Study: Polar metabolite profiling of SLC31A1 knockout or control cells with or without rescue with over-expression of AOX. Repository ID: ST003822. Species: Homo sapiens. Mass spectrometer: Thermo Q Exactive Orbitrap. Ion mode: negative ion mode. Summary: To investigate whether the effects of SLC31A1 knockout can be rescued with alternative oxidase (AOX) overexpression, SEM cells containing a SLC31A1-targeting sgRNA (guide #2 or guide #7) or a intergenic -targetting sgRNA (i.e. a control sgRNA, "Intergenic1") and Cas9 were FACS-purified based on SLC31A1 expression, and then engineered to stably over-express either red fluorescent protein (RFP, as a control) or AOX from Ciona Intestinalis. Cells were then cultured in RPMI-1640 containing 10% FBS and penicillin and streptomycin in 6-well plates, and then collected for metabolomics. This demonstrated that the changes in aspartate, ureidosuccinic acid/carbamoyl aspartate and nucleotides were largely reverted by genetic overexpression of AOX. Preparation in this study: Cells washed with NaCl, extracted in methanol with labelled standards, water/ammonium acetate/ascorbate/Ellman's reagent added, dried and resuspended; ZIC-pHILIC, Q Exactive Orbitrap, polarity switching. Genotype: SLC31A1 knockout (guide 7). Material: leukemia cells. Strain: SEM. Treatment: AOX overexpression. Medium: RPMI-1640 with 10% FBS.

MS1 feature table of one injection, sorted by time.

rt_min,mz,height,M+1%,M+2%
8.13,477.069,1.4e5,-,-
8.13,365.074,1.4e5,-,-
8.13,378.999,1.3e5,-,-
8.13,347.063,1.2e5,-,-
8.13,394.068,1.2e5,-,-
8.13,435.059,1.2e5,-,-
8.13,378.050,1.1e5,-,-
8.13,316.067,1.1e5,-,-
8.13,301.038,1.0e5,-,-
8.13,465.070,9.8e4,-,-
8.15,358.040,2.1e5,14,-
8.16,88.988,4.5e5,-,-
8.16,320.063,4.3e5,-,-
8.16,351.038,4.0e5,-,-
8.16,133.014,3.5e5,-,-
8.16,362.054,3.2e5,-,-
8.16,179.020,2.5e5,-,-
8.16,664.120,2.4e5,-,-
8.16,322.048,2.3e5,-,-
8.16,343.052,2.2e5,-,-
8.16,321.083,2.1e5,-,-
8.16,111.020,1.5e5,-,-
8.16,117.008,1.5e5,-,-
8.16,407.063,1.4e5,-,-
8.16,96.009,1.1e5,-,-
8.16,324.047,1.1e5,-,-
8.16,428.096,9.6e4,-,-
8.16,374.013,8.7e4,-,-
8.18,263.089,2.0e5,-,-
8.18,381.049,2.0e5,-,-
8.18,506.981,1.6e5,-,-
8.18,380.066,1.3e5,-,-
8.18,291.052,1.2e5,-,-
8.18,305.052,9.9e5,-,-
8.18,235.046,7.4e5,-,-
8.18,334.059,6.5e5,-,-
8.18,114.020,3.2e5,-,-
8.18,192.040,3.0e5,-,-
8.18,267.073,2.2e5,-,-
8.18,333.063,1.9e5,-,-
8.18,311.052,1.9e5,-,-
8.18,250.029,1.8e5,-,-
8.18,281.471,1.3e5,-,-
8.18,418.996,1.2e5,-,-
8.18,290.069,1.1e5,-,-
8.18,333.028,1.1e5,-,-
8.18,374.055,1.0e5,-,-
8.18,350.079,1.0e5,-,-
8.18,371.066,9.2e4,-,-
8.18,363.075,9.1e4,-,-
8.18,350.055,8.7e4,-,-
8.18,226.039,8.6e4,-,-
8.18,665.123,8.4e4,-,-
8.18,389.053,8.4e4,-,-
8.18,437.105,8.1e4,-,-
8.21,139.985,1.6e6,-,-
8.21,201.041,5.3e5,-,-
8.21,253.057,3.1e5,-,-
8.21,134.046,2.2e5,-,-
8.21,187.025,1.7e5,-,-
8.21,126.020,1.6e5,-,-
8.21,112.999,1.6e5,-,-
8.21,383.065,1.4e5,-,-
8.21,367.089,1.2e5,-,-
8.21,377.054,9.8e4,-,-
8.21,546.959,8.0e4,-,-
8.21,315.056,7.9e4,-,-
8.23,161.009,1.7e6,-,-
8.23,151.004,1.1e6,-,-
8.23,232.055,4.4e5,-,-
8.23,327.058,3.6e5,-,-
8.23,163.018,3.2e5,-,-
8.23,141.019,2.7e5,-,-
8.23,90.028,2.2e5,-,-
8.23,120.999,2.1e5,-,-
8.23,141.980,1.9e5,-,-
8.23,318.065,1.7e5,-,-
8.23,325.042,1.4e5,-,-
8.23,515.089,1.4e5,-,-
8.23,276.073,1.3e5,-,-
8.23,96.971,1.3e5,-,-
8.23,350.041,1.2e5,-,-
8.23,330.022,8.3e4,-,-
8.23,291.009,8.1e4,-,-
8.26,134.987,3.0e5,-,-
8.26,201.982,2.8e5,-,-
8.26,123.009,2.5e5,-,-
8.26,423.079,2.0e5,-,-
8.26,148.033,1.5e5,-,-
8.26,114.056,1.4e5,-,-
8.26,135.041,1.4e5,-,-
8.26,118.030,1.4e5,-,-
8.26,411.097,1.4e5,-,-
8.26,349.040,1.4e5,-,-
8.26,162.969,1.1e5,-,-
8.26,139.040,1.1e5,-,-
8.26,334.090,1.0e5,-,-
8.26,361.041,9.7e4,-,-
8.26,245.126,8.1e4,-,-
8.28,135.035,7.0e5,-,-
